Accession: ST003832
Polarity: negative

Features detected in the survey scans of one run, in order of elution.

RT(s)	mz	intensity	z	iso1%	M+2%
548	382.552	5.3e4	-	-	-
548	373.058	4.9e4	-	-	-
548	619.100	4.2e4	-	-	-
548	540.054	3.4e5	1	15	-
548	392.065	3.3e5	-	-	-
548	372.031	3.1e5	-	-	-
548	489.069	2.1e5	-	-	-
548	382.066	1.8e5	-	-	-
548	346.047	1.8e5	-	-	-
548	381.026	1.8e5	-	-	-
548	377.075	1.2e5	-	-	-
549	369.058	5.0e5	-	-	-
549	390.037	3.6e5	-	-	-
549	277.057	2.6e5	-	-	-
549	534.078	2.3e5	-	-	-
550	519.096	8.0e4	1	32	-
550	417.046	5.0e4	-	-	-
551	535.075	5.5e5	-	-	-
551	300.040	3.6e5	1	5	-
551	349.043	2.7e5	-	-	-
551	557.059	2.3e5	-	-	-
552	373.030	5.9e5	-	-	-
553	359.067	1.3e5	-	-	-
553	390.081	6.3e4	-	-	-
553	394.975	4.5e4	-	-	-
554	351.232	5.9e5	-	-	-
554	375.015	3.0e5	-	-	-
555	390.017	7.0e4	-	-	-
555	231.062	4.3e5	-	-	-
555	361.057	3.8e5	-	-	-
555	533.058	2.9e5	-	-	-
556	391.012	4.8e4	-	-	-
558	387.070	3.0e5	-	-	-
559	433.007	5.4e4	-	-	-
560	349.043	3.2e5	-	-	-
561	438.024	5.0e4	-	-	-
561	351.887	4.1e4	-	-	-
561	231.063	4.4e5	-	-	-
562	422.101	1.1e5	-	-	-
562	352.038	8.2e4	-	-	-
562	542.065	7.6e4	-	-	-
562	587.029	5.9e4	-	-	-
562	577.034	5.6e4	-	-	-
562	579.041	4.8e4	-	-	-
562	437.021	5.5e5	-	-	-
562	376.007	3.8e5	-	-	-
564	436.025	7.1e4	-	-	-
564	573.018	6.3e4	-	-	-
564	452.981	5.0e4	-	-	-
564	377.000	4.2e4	-	-	-
564	421.098	6.0e5	-	-	-
564	117.008	5.5e5	-	-	-
565	352.083	5.8e4	-	-	-
565	381.013	4.6e4	-	-	-
565	136.033	5.8e5	-	-	-
565	350.062	4.5e5	-	-	-
566	682.134	7.3e4	-	-	-
566	255.000	4.4e4	-	-	-
566	664.121	4.2e4	-	-	-
566	379.070	4.1e4	-	-	-
567	571.056	4.4e5	1	11	-
567	565.038	4.0e5	1	7	-
567	418.094	3.3e5	-	-	-
567	346.047	2.8e5	-	-	-
568	359.067	1.5e5	-	-	-
568	419.010	9.7e4	-	-	-
568	454.089	8.4e4	-	-	-
568	551.035	6.5e4	1	34	-
568	456.090	5.8e4	-	-	-
568	362.061	5.0e4	-	-	-
568	364.042	4.7e5	-	-	-
568	440.073	3.3e5	-	-	-
568	543.061	2.9e5	-	-	-
569	526.073	7.2e4	-	-	-
569	359.014	5.2e4	-	-	-
569	423.080	4.8e4	-	-	-
569	247.046	4.3e4	-	-	-
570	361.059	5.9e5	-	-	-
570	175.270	4.9e5	-	-	-
570	389.053	2.8e5	-	-	-
571	505.096	9.1e4	-	-	-
571	688.114	4.4e4	-	-	-
571	394.017	3.3e5	-	-	-
572	506.055	6.8e4	-	-	-
572	520.066	5.6e4	-	-	-
572	657.129	4.9e4	-	-	-
573	328.059	4.1e5	-	-	-
573	374.053	2.5e5	-	-	-
574	635.148	3.4e5	1	33	8
574	490.095	1.4e5	-	-	-
574	412.064	4.1e4	-	-	-
574	504.091	5.7e5	-	-	-
574	386.113	2.1e5	-	-	-
575	407.064	3.8e5	-	-	-
575	441.071	2.8e5	-	-	-
575	254.992	1.2e5	-	-	-
575	449.075	5.2e4	-	-	-
575	406.069	5.0e4	-	-	-
575	406.010	4.6e4	-	-	-
575	390.999	4.5e4	-	-	-
